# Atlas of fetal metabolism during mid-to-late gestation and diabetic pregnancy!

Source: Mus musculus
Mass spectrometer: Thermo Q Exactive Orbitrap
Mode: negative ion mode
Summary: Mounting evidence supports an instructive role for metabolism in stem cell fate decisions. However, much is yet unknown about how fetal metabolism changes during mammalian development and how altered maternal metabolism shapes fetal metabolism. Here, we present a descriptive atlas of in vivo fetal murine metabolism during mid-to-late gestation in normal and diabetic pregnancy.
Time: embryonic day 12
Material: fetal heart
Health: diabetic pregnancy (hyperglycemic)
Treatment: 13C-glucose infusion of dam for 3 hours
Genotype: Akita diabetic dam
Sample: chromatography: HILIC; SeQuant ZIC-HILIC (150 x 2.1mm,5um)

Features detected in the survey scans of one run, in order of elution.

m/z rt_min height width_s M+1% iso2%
159.0288 3.84 1.8e4 25 - -
181.0263 3.89 2.1e5 50 - -
142.0497 3.89 1.6e5 50 - -
182.9548 3.89 9.0e4 82 - -
385.1283 3.89 8.2e4 22 - -
175.0603 3.89 5.6e4 79 - -
339.9826 3.89 3.0e4 25 - -
326.1242 3.89 2.9e4 47 - -
100.0028 3.89 2.8e4 38 - -
164.0569 3.89 2.6e4 28 - -
479.1234 3.89 2.4e4 38 - -
103.0113 3.89 2.4e4 25 - -
165.9962 3.89 2.3e4 41 - -
271.0585 3.89 1.9e4 44 - -
143.0114 3.89 1.5e4 50 - -
185.0126 3.94 2.4e5 47 21 -
103.0501 3.94 4.8e4 28 - -
182.9297 3.94 4.2e4 66 - -
402.1529 3.94 3.4e4 25 - -
94.9895 3.94 2.7e4 221 - -
234.0977 3.94 1.9e4 31 - -
253.1298 3.94 1.5e4 28 - -
190.0712 4.00 2.9e5 44 12 -
139.9977 4.00 1.6e5 25 - -
410.0869 4.00 7.3e4 28 - -
462.1724 4.00 5.6e4 22 - -
182.9744 4.00 3.5e4 63 - -
235.0718 4.00 3.5e4 28 - -
242.1031 4.00 1.8e4 50 - -
93.0001 4.00 1.4e4 12 - -
298.1057 4.05 2.7e5 50 12 -
79.9557 4.05 6.5e4 139 - -
161.0635 4.05 4.7e4 69 - -
271.0392 4.05 4.2e4 38 - -
216.1314 4.05 2.9e4 51 - -
379.1718 4.05 2.9e4 31 - -
164.0938 4.05 2.9e4 22 - -
103.0352 4.05 2.7e4 22 - -
182.9489 4.05 2.4e4 111 - -
129.9991 4.05 2.2e4 199 - -
203.0318 4.05 2.2e4 22 - -
289.1402 4.05 1.9e4 25 - -
165.0741 4.10 2.1e5 28 - -
115.0024 4.10 8.3e4 63 - -
408.1406 4.10 8.1e4 28 27 -
179.0107 4.10 6.9e4 38 - -
147.0440 4.10 5.0e4 25 - -
292.1400 4.10 4.7e4 34 - -
296.0996 4.10 3.9e4 41 - -
454.1495 4.10 2.9e4 25 - -
272.0185 4.10 2.5e4 72 - -
72.9918 4.10 2.2e4 22 - -
203.1031 4.10 1.7e4 25 - -
240.1236 4.10 1.7e4 31 - -
225.0874 4.10 1.5e4 28 - -
89.0006 4.15 2.7e5 13 12 -
371.0337 4.15 1.8e5 47 20 -
245.0775 4.15 1.8e5 35 - -
89.0112 4.15 1.2e5 13 - -
89.0448 4.15 1.1e5 22 - -
82.9528 4.15 1.0e5 22 - -
199.0379 4.15 7.5e4 31 - -
327.0232 4.15 5.9e4 22 - -
317.0168 4.15 5.0e4 35 - -
422.0870 4.15 4.8e4 28 - -
301.1402 4.15 4.3e4 69 - -
265.0440 4.15 3.6e4 35 - -
92.0559 4.15 3.6e4 13 - -
84.9499 4.15 3.3e4 16 - -
411.0893 4.15 2.6e4 44 - -
305.0876 4.15 2.3e4 25 - -
177.9909 4.15 2.2e4 28 - -
425.1198 4.15 2.1e4 19 - -
440.0974 4.15 2.1e4 22 - -
213.1854 4.15 2.0e4 22 - -
114.9568 4.15 1.9e4 79 - -
192.0778 4.15 1.8e4 25 - -
215.1281 4.21 2.2e5 57 - -
243.0617 4.21 1.5e5 38 18 -
279.1253 4.21 6.0e4 25 - -
120.0653 4.21 4.5e4 41 - -
503.2183 4.21 4.3e4 38 - -
261.0217 4.21 4.3e4 22 - -
427.1118 4.21 4.3e4 31 - -
300.1239 4.21 3.9e4 44 - -
135.0820 4.21 3.3e4 25 - -
189.0297 4.21 2.8e4 47 - -
425.0961 4.21 2.6e4 19 - -
189.0032 4.21 2.6e4 47 - -
259.1548 4.21 2.5e4 50 - -
329.0203 4.21 2.3e4 16 - -
239.0395 4.26 2.1e5 35 - -
89.0175 4.26 1.9e5 13 - -
136.0684 4.26 1.7e5 35 14 -
191.0546 4.26 1.5e5 22 - -
187.0479 4.26 1.0e5 19 - -
92.0097 4.26 9.5e4 25 - -
164.0342 4.26 9.4e4 38 - -
188.0511 4.26 8.1e4 19 - -
71.0125 4.26 7.8e4 38 - -
